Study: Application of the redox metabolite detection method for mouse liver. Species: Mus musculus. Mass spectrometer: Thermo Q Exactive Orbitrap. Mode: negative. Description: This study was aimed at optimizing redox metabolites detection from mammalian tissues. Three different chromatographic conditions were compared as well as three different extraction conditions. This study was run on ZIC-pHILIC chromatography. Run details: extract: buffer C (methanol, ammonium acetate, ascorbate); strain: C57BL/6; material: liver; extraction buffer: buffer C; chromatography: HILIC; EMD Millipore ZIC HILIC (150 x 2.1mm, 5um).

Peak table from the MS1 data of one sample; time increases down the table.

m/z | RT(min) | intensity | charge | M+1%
557.144 | 8.99 | 1.3e5 | 1 | 11
326.188 | 8.99 | 1.2e5 | - | -
535.074 | 8.99 | 8.3e4 | 1 | 10
631.143 | 8.99 | 7.7e4 | - | -
395.969 | 8.99 | 7.5e4 | - | -
404.114 | 8.99 | 7.3e4 | 1 | 11
502.219 | 9.01 | 3.0e4 | - | -
530.073 | 9.01 | 2.4e4 | - | -
493.053 | 9.02 | 1.7e5 | - | -
515.232 | 9.02 | 1.4e5 | - | -
393.013 | 9.02 | 9.8e4 | - | -
463.002 | 9.02 | 8.4e4 | - | -
521.080 | 9.02 | 7.8e4 | - | -
442.184 | 9.02 | 7.8e4 | - | -
693.123 | 9.04 | 1.2e5 | 1 | 38
351.080 | 9.04 | 3.2e4 | - | -
514.018 | 9.04 | 2.9e4 | 1 | 21
524.092 | 9.04 | 1.7e5 | - | -
233.155 | 9.04 | 1.6e5 | - | -
391.033 | 9.04 | 1.3e5 | - | -
239.059 | 9.04 | 1.2e5 | - | -
596.086 | 9.04 | 1.1e5 | - | -
316.035 | 9.04 | 1.0e5 | - | -
473.066 | 9.04 | 1.0e5 | - | -
369.057 | 9.04 | 1.0e5 | - | -
520.035 | 9.04 | 9.4e4 | - | -
625.069 | 9.04 | 8.7e4 | - | -
351.034 | 9.06 | 3.1e4 | - | -
353.096 | 9.07 | 1.6e5 | 1 | 5
249.149 | 9.07 | 1.4e5 | - | -
437.021 | 9.07 | 9.7e4 | - | -
323.026 | 9.07 | 9.3e4 | 1 | 7
368.038 | 9.09 | 2.0e4 | - | -
304.071 | 9.09 | 1.6e5 | - | -
526.119 | 9.09 | 1.1e5 | - | -
228.081 | 9.09 | 1.1e5 | - | -
501.047 | 9.09 | 9.9e4 | - | -
363.038 | 9.11 | 1.0e5 | - | -
515.232 | 9.12 | 1.8e5 | - | -
80.965 | 9.12 | 1.3e5 | - | -
